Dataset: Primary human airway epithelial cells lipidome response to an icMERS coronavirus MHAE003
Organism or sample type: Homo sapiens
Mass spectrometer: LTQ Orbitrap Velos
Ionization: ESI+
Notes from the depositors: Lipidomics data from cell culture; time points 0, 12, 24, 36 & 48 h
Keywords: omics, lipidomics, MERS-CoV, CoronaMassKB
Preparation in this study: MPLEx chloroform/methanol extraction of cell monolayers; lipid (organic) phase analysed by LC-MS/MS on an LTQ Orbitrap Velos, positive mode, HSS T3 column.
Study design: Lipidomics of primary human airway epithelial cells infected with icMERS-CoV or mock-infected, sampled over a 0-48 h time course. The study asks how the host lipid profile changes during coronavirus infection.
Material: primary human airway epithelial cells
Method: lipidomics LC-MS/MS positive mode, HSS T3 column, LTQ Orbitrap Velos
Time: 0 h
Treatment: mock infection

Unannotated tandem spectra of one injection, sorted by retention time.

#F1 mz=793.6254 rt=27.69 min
417.4000 12
429.4764 16
533.6173 19
580.5850 27
581.4929 29
582.5582 17
600.8750 13
608.8469 26
621.7673 22
661.7439 21
681.7018 30
705.8256 17
719.8719 15
722.3937 18
733.8875 48
735.6970 13
745.5436 12
750.8236 18
761.8428 24
775.7888 100
776.6650 19
781.7645 14

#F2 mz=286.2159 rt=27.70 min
87.0913 26
103.1253 60
111.1097 28
156.1370 33
164.9589 24
174.1567 37
176.1477 30
177.0573 26
183.0741 95
186.1984 33
202.2299 20
215.1879 29
229.2337 100
254.7238 42

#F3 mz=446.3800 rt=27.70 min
106.9199 48
109.1009 56
123.1171 44
149.0596 100
162.1385 36
193.9948 40
252.9577 36
256.8228 36
342.0219 66
345.2330 35
346.2422 97
360.0280 83
428.3405 40
428.3860 49
435.0943 37

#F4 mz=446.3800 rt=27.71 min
123.0546 4
137.1064 5
149.1353 4
151.1421 3
288.2961 5
303.2744 14
304.0440 5
317.3487 8
320.3989 7
342.1708 5
343.6964 4
373.3824 17
376.4661 3
389.4537 6
390.3874 34
400.6632 5
410.7148 8
411.4766 7
415.4738 5
429.4409 85
430.2308 100
431.0620 8

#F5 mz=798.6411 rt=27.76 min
323.3593 52
444.3661 21
605.1196 15
613.7384 18
626.7983 15
655.6420 13
656.7802 15
657.9524 13
686.6488 82
724.9799 17
735.6279 21
738.9967 31
739.7810 26
740.9702 36
742.1216 21
753.7246 14
754.5541 16
762.8057 24
768.5243 13
780.7908 100
781.8885 82
790.0007 13

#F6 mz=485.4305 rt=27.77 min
149.1501 5
171.0740 3
173.2232 7
181.1223 3
185.2024 5
191.2269 6
209.2558 5
233.2485 3
244.1542 38
298.3615 14
327.4062 4
364.3818 3
387.4669 4
422.5113 9
426.6638 4
429.4313 29
430.1946 3
440.5397 5
443.5211 4
453.5325 5
467.5281 100
468.4436 16

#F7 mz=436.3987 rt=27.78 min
313.3406 15
314.3078 27
378.4236 3
391.4716 100
392.3820 3
418.5059 28
419.4722 3

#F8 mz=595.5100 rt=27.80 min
123.0416 5
135.0798 7
140.1433 6
167.9796 5
184.0733 9
195.0969 5
255.1188 6
291.1942 12
292.1975 10
375.2507 11
376.2573 31
377.2616 30
384.2288 5
385.2324 8
426.3074 6
427.3132 20
449.2392 15
510.2911 22
510.3694 20
511.3709 100
521.4147 6
535.4347 6

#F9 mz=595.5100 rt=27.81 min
376.7092 3
463.6535 5
469.5664 4
477.5771 3
493.6716 4
507.5634 6
510.5686 40
511.5903 100
521.5530 6
532.6862 5
535.6274 18
537.6534 13
538.6478 4
539.5539 6
549.9604 3
550.6558 4
559.7022 4
560.7784 3
563.7382 5
576.7398 3
577.6952 33
578.6233 11

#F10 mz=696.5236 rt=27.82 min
171.1481 43
171.8144 4
227.2257 100
227.8450 9
271.3060 2
303.2882 3
359.3668 4
580.4571 3
581.4985 3
635.6971 2
636.7068 2
640.6722 2
677.8032 2
678.7592 5
679.6544 13

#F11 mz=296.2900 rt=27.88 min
57.0647 11
110.0865 7
125.1591 44
128.1283 27
140.9411 6
150.9516 10
156.1574 72
182.1923 7
185.1122 7
227.2146 17
240.3040 100
241.1022 7

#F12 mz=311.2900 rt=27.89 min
109.1351 33
111.1082 19
123.1448 39
135.1389 13
137.1660 26
141.1876 7
143.1523 27
149.1805 30
151.1956 27
165.1554 20
167.0396 42
169.0453 23
171.1792 9
191.1821 44
205.2288 9
233.2969 8
237.2418 12
240.2599 7
255.2577 100
279.2902 83
283.3083 9
294.1622 21

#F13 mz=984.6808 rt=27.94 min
199.2197 17
227.2720 100
228.0318 8
271.2308 2
337.4110 4
359.4161 3
375.3649 2
459.5044 4
487.4505 5
531.5462 2
769.8258 2
871.9980 5
872.9591 3
949.9727 2
966.1267 2
967.8491 42

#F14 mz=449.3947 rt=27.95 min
123.1068 2
225.2237 8
239.2565 4
279.3373 3
327.3556 3
337.3827 100
338.3163 4
347.4279 2
375.4606 2
389.4557 6
391.4698 16
392.4813 3
393.3719 10
417.4831 8
430.6566 8

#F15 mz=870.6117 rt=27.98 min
311.3795 47
685.8004 2
853.2220 11
853.8423 100
854.5442 4

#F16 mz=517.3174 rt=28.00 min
219.1663 5
263.3076 4
361.4409 6
391.4365 10
395.3898 6
433.5190 9
435.3512 5
444.5245 5
445.4550 7
447.5423 5
457.4551 7
460.3976 6
461.2920 21
472.4352 8
475.4860 9
476.5269 6
480.7658 8
481.7546 4
485.4102 6
498.5516 21
499.5746 100
500.6690 9

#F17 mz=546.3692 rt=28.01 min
123.1336 5
433.5198 10
434.5262 8
459.3935 68
460.1112 5
473.5549 7
485.5816 9
486.4726 6
487.5232 6
488.5655 12
489.4575 35
490.3498 44
499.4923 6
501.5552 23
502.6030 6
510.7060 10
513.7119 6
514.5721 8
527.5380 52
528.6013 90
529.4979 100
530.5416 5

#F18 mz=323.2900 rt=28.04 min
95.0901 42
125.1129 50
141.1581 33
151.1633 79
165.1974 92
169.1375 62
197.2249 96
203.2065 23
221.2623 42
249.2982 100
254.0179 17
268.1439 15
306.3517 20

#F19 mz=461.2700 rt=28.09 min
109.0998 2
141.1460 2
326.1990 2
348.1448 4
349.1461 7
403.2034 2
404.2058 30
405.2088 100
423.4281 3
461.2656 22

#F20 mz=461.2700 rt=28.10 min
403.4030 13
404.3585 86
405.3153 100
405.9766 7
443.5220 6

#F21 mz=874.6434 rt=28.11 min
311.3596 64
312.2222 2
355.4017 3
443.5186 5
689.8066 9
769.8014 2
857.1359 12
857.8577 100
858.5638 3

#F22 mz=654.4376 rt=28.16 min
195.1839 11
196.2380 100
196.8890 11
542.6518 3
582.4904 9
591.6130 2
594.7015 4
595.6819 4
596.6927 3
635.7357 3
636.6985 11
637.5382 13
645.6777 4

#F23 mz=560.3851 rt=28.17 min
374.4115 8
392.2789 26
421.7050 48
447.5464 11
458.6936 10
459.4498 16
460.5127 26
461.4188 21
473.5426 9
497.7454 14
500.6933 9
501.6093 11
502.6071 19
503.6621 16
504.4617 13
514.6506 9
515.6043 14
524.6467 13
525.6329 12
541.6172 44
542.6580 100
543.6006 30

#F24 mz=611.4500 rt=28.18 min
149.0442 11
199.1326 13
213.1481 13
221.0838 22
222.0841 10
239.0941 12
240.0948 7
281.0504 8
282.0516 7
285.0084 15
286.0096 9
299.0607 14
300.0613 11
309.2779 33
355.0688 66
356.0693 100
376.3084 6
401.9838 7
415.0354 6
416.0363 12
419.9951 6
490.0549 4

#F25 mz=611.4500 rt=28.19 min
355.1584 19
356.1612 29
376.4234 3
377.4323 2
553.5667 4
578.1893 4
579.6295 2
587.0055 5
592.7150 3
593.8072 12
594.6230 100
595.6271 5

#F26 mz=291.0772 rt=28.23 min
69.0587 18
108.9650 54
111.1324 54
113.1491 17
122.1557 24
123.1384 100
149.1491 70
150.1900 21
161.1502 17
163.1998 40
164.0631 31
169.1626 36
175.2007 77
177.1797 42
187.1855 21
192.2069 34
197.1157 21
205.2356 61
215.2620 20
235.2594 58
263.2587 79
274.2505 37

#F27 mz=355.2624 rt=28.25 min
103.0986 5
109.1477 3
115.1497 4
123.1477 3
137.1372 3
165.1761 2
169.2066 2
175.1837 2
243.2994 3
253.2811 11
269.3362 13
271.3274 7
273.2880 6
281.3100 6
299.3243 100
300.1612 4
313.3663 7
338.3789 4

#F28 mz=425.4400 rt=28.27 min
140.1431 98
141.1464 59
142.1497 6
425.4370 100

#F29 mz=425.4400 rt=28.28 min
140.1746 100
142.1597 4
365.4531 4
369.2895 10
407.4931 17

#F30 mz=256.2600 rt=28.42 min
114.1394 3
151.1346 4
153.0462 9
154.1468 5
155.0928 8
156.1629 10
157.1192 4
163.0121 5
167.2094 3
171.1978 2
181.2088 2
197.1971 7
198.2422 2
199.2528 3
211.1951 4
212.2429 4
213.2389 4
214.2144 19
223.2781 3
238.2747 100
239.2293 63
239.9525 5

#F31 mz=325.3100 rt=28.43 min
95.0854 64
97.1010 60
99.0803 17
107.0853 18
109.1010 100
111.0802 15
111.1167 47
121.1009 33
123.1167 63
125.0958 20
125.1324 19
129.0907 21
135.1164 28
137.1321 36
139.1112 18
149.1324 39
151.1481 26
163.1476 24
165.1636 16
191.1788 19
289.2885 25
307.2990 39

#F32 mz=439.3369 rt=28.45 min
109.1397 3
123.1345 4
169.2134 4
209.2408 4
211.2312 4
239.2758 3
271.2174 4
313.3755 3
317.3360 4
323.3985 4
327.3895 3
337.3403 5
355.3873 5
379.4465 8
381.4483 9
382.4048 7
383.3877 54
391.4786 3
405.6674 3
409.6829 3
421.5153 100
422.4764 9

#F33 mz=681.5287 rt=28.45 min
133.0851 4
140.1437 3
144.9421 3
163.1267 2
184.0723 7
248.0238 2
253.1397 7
255.1199 3
298.7754 3
309.2812 4
356.8392 2
375.2563 4
376.2584 14
399.2695 3
468.2854 3
470.2669 3
489.4273 4
503.0734 3
510.3678 63
594.4255 100
604.1718 3
644.5602 4

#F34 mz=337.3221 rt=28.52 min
83.0855 6
95.1242 11
123.1580 26
135.0866 6
137.1616 14
151.1947 28
153.1582 5
163.1877 7
165.1877 18
169.1963 25
193.1953 16
241.3064 10
273.3374 4
320.1693 100

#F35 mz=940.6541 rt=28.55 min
243.2493 5
271.2253 5
287.2200 4
331.3099 8
340.1223 8
349.3094 3
459.5033 10
485.5031 4
487.4957 10
503.4682 7
531.5787 8
547.6200 3
565.0889 3
566.3462 100
584.3832 13
697.8236 5
725.6537 4
741.7760 4
828.9004 3
904.8560 3
923.1138 26
923.9038 87

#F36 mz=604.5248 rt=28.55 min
98.0962 1
140.1068 2
156.1379 2
225.1454 9
251.1611 1
337.2705 16
338.2743 2
363.2872 1
379.2683 13
380.2750 19
431.3848 2
432.3868 1
449.3954 27
450.3984 7
475.4111 1
491.3933 17
492.4005 40
531.4727 1
532.4814 1
604.5257 100

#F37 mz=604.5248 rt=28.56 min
379.4562 12
380.4593 11
492.5915 100
493.3615 8
586.7018 4
588.7102 3

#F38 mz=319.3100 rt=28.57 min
57.0688 6
123.1533 35
125.1343 11
135.1033 100
137.1431 36
151.1922 93
165.1709 76
175.1728 73
175.9456 5
177.2211 47
183.1956 5
189.1710 34
191.1939 26
221.2179 31
261.2987 13
277.0908 14
302.2231 37

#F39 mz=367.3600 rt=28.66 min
81.1077 21
123.1223 100
125.1671 62
137.1102 62
149.1954 22
279.3489 22
309.3842 38
332.3765 16
339.3759 28
348.8315 48

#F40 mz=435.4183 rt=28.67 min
95.0709 4
123.0961 7
137.1502 6
151.1526 22
165.2081 6
207.2532 3
251.2910 3
293.3567 4
307.3644 3
313.3185 3
323.2294 2
361.4431 3
377.4386 2
379.3698 7
399.4888 11
417.5110 100
418.4646 6

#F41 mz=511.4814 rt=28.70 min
301.3656 10
311.0062 11
315.2331 10
347.4142 10
361.4428 13
367.4169 12
385.4211 64
389.4706 28
407.4855 16
411.4293 10
438.6977 41
447.9390 16
453.5262 64
455.2578 100
456.1770 10
465.5582 21
475.5596 29
478.7222 13
479.7186 51
483.3519 13
492.9467 22
503.1323 14

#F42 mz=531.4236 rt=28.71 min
140.1066 25
265.1766 12
377.3013 10
404.2758 11
419.2992 100
531.4246 52

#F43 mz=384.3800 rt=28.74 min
111.1476 8
123.1250 11
209.2601 6
255.3181 7
257.2740 10
258.2365 9
282.2980 16
284.3535 10
299.2760 5
314.3690 6
325.3933 8
328.3326 36
336.8624 8
365.7549 19
367.4198 100

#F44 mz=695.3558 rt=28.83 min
100.1118 4
102.1276 100
140.1429 2
184.0730 5
425.1871 5
443.2003 2
481.2492 21
499.2600 22
510.3638 2
537.3108 33
555.3221 42
563.4668 3
575.5039 3
583.3165 14
593.3738 24
594.4238 3
595.4258 3
611.3846 19
621.3690 3
621.5069 2
635.5265 5
639.3796 28

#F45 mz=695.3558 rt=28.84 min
481.5145 5
537.4888 23
563.7096 5
582.6575 4
583.5598 6
593.5528 86
594.5992 16
595.5828 11
596.6368 4
597.6440 9
609.8449 5
611.6000 4
621.7496 10
634.8483 5
635.7319 17
636.6907 5
637.6521 7
639.5387 100
663.6865 4
676.8785 13
677.6752 54
678.7326 4

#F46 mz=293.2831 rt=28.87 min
95.0854 11
97.0646 11
97.1010 14
107.0852 7
109.1009 19
111.0803 3
111.1165 9
121.1007 8
123.1165 19
125.0957 13
135.1165 5
137.1320 8
139.1112 5
149.1319 10
151.1478 5
163.1478 4
165.1633 3
167.1425 15
177.1632 5
191.1788 13
275.2726 12
293.2804 100

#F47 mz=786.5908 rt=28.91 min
184.1166 5
312.1909 3
443.4837 5
674.7301 5
768.8403 10
769.7971 100

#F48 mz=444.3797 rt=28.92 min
318.3792 9
359.2125 3
387.4473 25
388.4381 100
398.6526 7
408.6600 4
409.6792 3
427.4750 19

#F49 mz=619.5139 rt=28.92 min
98.0963 5
140.1067 3
353.2652 48
393.2956 2
433.3274 3
435.3432 3
464.4047 2
465.3894 27
507.3882 100
619.5163 28

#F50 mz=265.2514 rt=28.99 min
81.0955 3
83.0972 4
97.0897 10
109.0732 7
121.1443 5
123.0852 9
139.0468 7
149.1835 7
151.1702 7
168.1692 3
177.1897 5
189.2221 4
193.2277 9
205.2291 8
207.2497 10
208.2230 7
209.2197 3
223.2637 5
247.3088 100
248.3118 5

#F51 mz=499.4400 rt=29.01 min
271.2350 4
313.3844 3
355.4404 3
373.3571 4
377.2843 6
387.4241 4
396.4861 6
397.4779 7
399.4118 4
411.4190 3
415.4582 4
425.4474 9
435.4982 21
439.4651 10
441.4578 89
442.4981 14
443.4475 62
453.5452 12
454.5561 23
463.4688 8
465.6532 3
481.5490 100

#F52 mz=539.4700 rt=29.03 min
140.1429 4
270.2785 100

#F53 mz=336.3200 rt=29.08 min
97.1204 19
110.0389 4
111.1436 16
136.1661 4
152.1675 14
161.1775 4
179.2271 5
192.2231 20
194.2265 7
212.2579 7
220.2647 12
248.3046 14
280.3275 16
318.3640 100
320.3344 4

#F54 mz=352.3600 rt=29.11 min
156.1880 29
165.1581 10
209.2057 8
212.2546 100
236.2629 13
242.1780 11
255.2765 14
263.2691 8
267.3156 11
283.0607 15
295.3325 13
316.6647 10

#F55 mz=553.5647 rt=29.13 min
255.2063 7
325.2963 5
423.4480 8
441.4243 14
451.5303 7
455.3723 5
463.6836 5
479.5379 18
489.3159 6
490.5406 6
493.5518 23
495.5375 29
496.8465 12
497.6694 52
507.6618 9
508.6666 16
517.6574 12
520.5638 6
521.5666 13
534.9457 27
535.6277 100
536.6078 34

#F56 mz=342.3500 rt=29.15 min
95.0713 4
97.1253 2
138.1181 2
254.3186 2
282.3229 18
286.3303 6
296.2912 2
324.3987 100
325.3618 12

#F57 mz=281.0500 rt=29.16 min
81.1161 51
95.1271 68
109.1362 66
113.1288 28
123.1314 88
125.1485 39
149.1519 22
152.1416 10
155.2000 21
182.2226 68
183.2184 20
197.1064 19
205.0824 72
207.1865 100
208.2111 37
221.2392 31
246.2688 11
253.3191 27

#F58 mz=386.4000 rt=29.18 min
201.2256 20
202.1897 19
214.2313 12
217.2139 72
218.1987 91
232.2891 20
236.2855 7
241.2732 7
256.2912 8
258.3136 9
259.3030 13
260.2596 14
302.3596 14
323.3209 13
328.2677 15
330.3280 57
331.3065 17
341.4005 78
369.4089 100

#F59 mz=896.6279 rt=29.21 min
227.2461 100
227.9304 15
271.2788 2
331.3681 3
359.3755 2
459.5369 4
487.5627 4
503.5395 4
531.5289 3
879.2303 9
879.8929 34

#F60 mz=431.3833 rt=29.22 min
107.0989 3
123.1534 2
130.9997 3
163.2013 10
173.2139 20
229.2768 6
244.2324 100
244.9027 13
263.2391 2
319.2766 3
321.0980 6
340.7923 5
343.2119 9
375.4256 8
414.4322 3
